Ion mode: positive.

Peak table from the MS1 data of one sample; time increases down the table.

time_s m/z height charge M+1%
940 469.428 6.9e1 - -
940 652.635 6.6e1 - -
940 313.231 5.8e1 - -
940 688.631 5.7e1 - -
940 433.328 5.6e1 - -
940 704.497 4.1e1 - -
940 679.655 3.6e1 - -
941 470.446 1.0e2 - -
941 423.334 9.3e1 - -
941 515.402 6.7e1 - -
941 528.525 5.4e1 - -
941 671.587 4.3e1 - -
941 582.557 1.1e2 - -
941 669.255 1.0e2 1 53
941 593.555 9.8e1 - -
941 449.358 7.6e1 - -
941 626.531 6.5e1 - -
941 379.293 6.3e1 - -
941 463.379 6.1e1 - -
941 619.405 4.5e1 - -
941 472.467 4.4e1 - -
941 639.620 4.4e1 - -
941 354.274 3.9e1 - -
941 368.296 3.8e1 - -
942 633.580 5.7e1 - -
942 647.593 5.5e1 - -
942 597.585 4.7e1 - -
942 457.336 4.2e1 - -
942 110.016 3.8e1 - -
942 102.087 3.2e1 - -
942 628.536 1.2e2 - -
942 543.425 9.1e1 - -
942 541.528 8.2e1 - -
942 619.565 7.8e1 - -
942 245.872 6.2e1 - -
942 427.359 5.4e1 - -
943 530.439 1.2e2 - -
943 644.576 9.7e1 - -
943 141.981 9.5e1 - -
943 465.380 9.3e1 - -
943 384.333 7.4e1 - -
943 488.400 7.1e1 - -
943 933.593 6.3e1 - -
943 442.415 5.4e1 - -
943 453.770 3.2e1 - -
943 424.350 1.1e2 - -
943 495.448 1.1e2 - -
943 610.587 1.0e2 - -
943 541.410 5.2e1 - -
944 591.536 1.2e2 - -
944 453.391 8.4e1 - -
944 621.572 7.7e1 - -
944 527.406 7.3e1 - -
944 433.335 6.8e1 - -
944 379.287 6.7e1 - -
944 500.387 5.8e1 - -
944 699.562 5.5e1 - -
944 659.589 5.4e1 - -
944 610.495 5.0e1 - -
944 353.273 4.8e1 - -
944 431.323 3.7e1 - -
944 568.546 1.2e2 - -
944 497.462 1.1e2 - -
944 624.511 5.0e1 - -
944 710.606 3.9e1 - -
944 381.307 3.2e1 - -
945 547.476 1.2e2 - -
945 622.589 1.2e2 - -
945 424.354 1.2e2 - -
945 481.427 9.9e1 - -
945 462.385 7.2e1 - -
945 471.351 6.3e1 - -
945 474.382 6.1e1 - -
945 703.526 5.5e1 - -
945 790.547 5.5e1 - -
945 611.595 5.1e1 - -
945 472.362 3.8e1 - -
945 571.446 1.2e2 - -
945 932.578 1.0e2 - -
945 498.373 1.0e2 - -
945 596.582 9.4e1 - -
945 587.493 8.5e1 - -
945 491.403 8.2e1 - -
945 380.315 7.0e1 - -
945 451.374 6.9e1 - -
945 475.373 6.5e1 - -
945 407.317 4.9e1 - -
945 619.418 3.5e1 - -
946 650.624 9.3e1 - -
946 449.363 7.2e1 - -
946 469.435 6.9e1 - -
946 540.413 6.6e1 - -
946 486.384 5.1e1 - -
946 561.489 1.1e2 - -
946 648.608 1.1e2 - -
946 571.455 1.1e2 - -
946 529.404 1.1e2 - -
946 519.444 1.1e2 - -
946 543.433 9.4e1 - -
946 702.500 9.3e1 - -
946 599.498 9.0e1 - -
946 493.433 8.8e1 - -
946 435.346 7.3e1 - -
946 463.381 6.9e1 - -
946 439.371 6.7e1 - -
946 500.486 6.4e1 - -
946 514.507 6.3e1 - -
946 429.301 5.8e1 - -
946 542.537 5.3e1 - -
946 486.484 4.8e1 - -
946 661.477 4.8e1 - -
946 412.375 4.4e1 - -
946 934.596 3.6e1 - -
947 632.576 1.1e2 - -
947 498.377 1.1e2 - -
947 396.316 1.1e2 - -
947 481.434 9.7e1 - -
947 487.365 8.8e1 - -
947 670.558 8.1e1 - -
947 447.346 7.8e1 - -
947 676.629 7.8e1 - -
947 501.392 7.6e1 - -
947 513.391 7.3e1 - -
947 678.637 6.9e1 - -
947 485.465 5.4e1 - -
947 396.206 5.4e1 - -
947 778.510 4.9e1 - -
947 384.338 4.5e1 - -
947 689.632 3.6e1 - -
947 650.611 1.1e2 - -
947 619.554 9.1e1 - -
947 527.517 8.1e1 - -
947 555.549 7.9e1 - -
947 716.526 6.9e1 - -
947 672.487 5.7e1 - -
947 627.527 5.7e1 - -
947 623.601 5.3e1 - -
947 367.299 4.5e1 - -
947 665.643 4.3e1 - -
947 354.181 3.8e1 - -
947 398.205 3.5e1 - -
948 481.425 9.1e1 - -
948 746.528 8.8e1 - -
948 411.344 7.9e1 - -
948 461.357 7.4e1 - -
948 453.387 7.3e1 - -
948 569.433 5.7e1 - -
948 555.433 5.4e1 - -
948 409.336 5.2e1 - -
948 556.553 4.8e1 - -
948 102.084 4.8e1 - -
948 341.267 3.7e1 - -
948 494.781 3.7e1 - -
948 395.329 3.4e1 - -
948 795.505 3.3e1 - -
948 553.518 1.3e2 - -
948 692.606 1.1e2 - -
948 514.416 7.0e1 - -
948 489.399 6.5e1 - -
948 937.537 4.2e1 - -
949 511.476 1.3e2 - -
949 406.914 1.2e2 - -
949 593.548 1.2e2 - -
949 493.428 1.0e2 - -
949 674.614 9.7e1 - -
949 660.601 9.5e1 - -
949 465.392 9.4e1 - -
949 629.528 7.8e1 - -
949 569.551 7.3e1 - -
949 284.900 7.2e1 - -
949 425.357 6.6e1 - -
949 448.368 6.2e1 - -
949 583.565 6.1e1 - -
949 282.265 5.5e1 - -
949 409.917 5.1e1 - -
949 707.455 4.7e1 - -
949 349.268 4.7e1 - -
949 472.352 4.7e1 - -
949 419.316 4.5e1 - -
949 626.625 3.4e1 - -
949 487.360 1.1e2 - -
949 464.399 1.0e2 - -
949 640.539 8.4e1 - -
949 410.911 8.3e1 - -
949 631.553 6.6e1 - -
949 655.534 6.0e1 - -
949 336.278 5.2e1 - -
949 351.259 5.2e1 - -
949 426.386 5.0e1 - -
949 511.374 4.1e1 - -
949 697.587 3.4e1 - -
950 658.479 1.3e2 - -
950 624.593 1.2e2 - -
950 605.544 1.1e2 - -
950 450.380 9.8e1 - -
950 423.332 9.5e1 - -
950 617.448 6.4e1 - -
950 528.530 6.1e1 - -
950 353.277 5.6e1 - -
950 282.271 5.0e1 - -
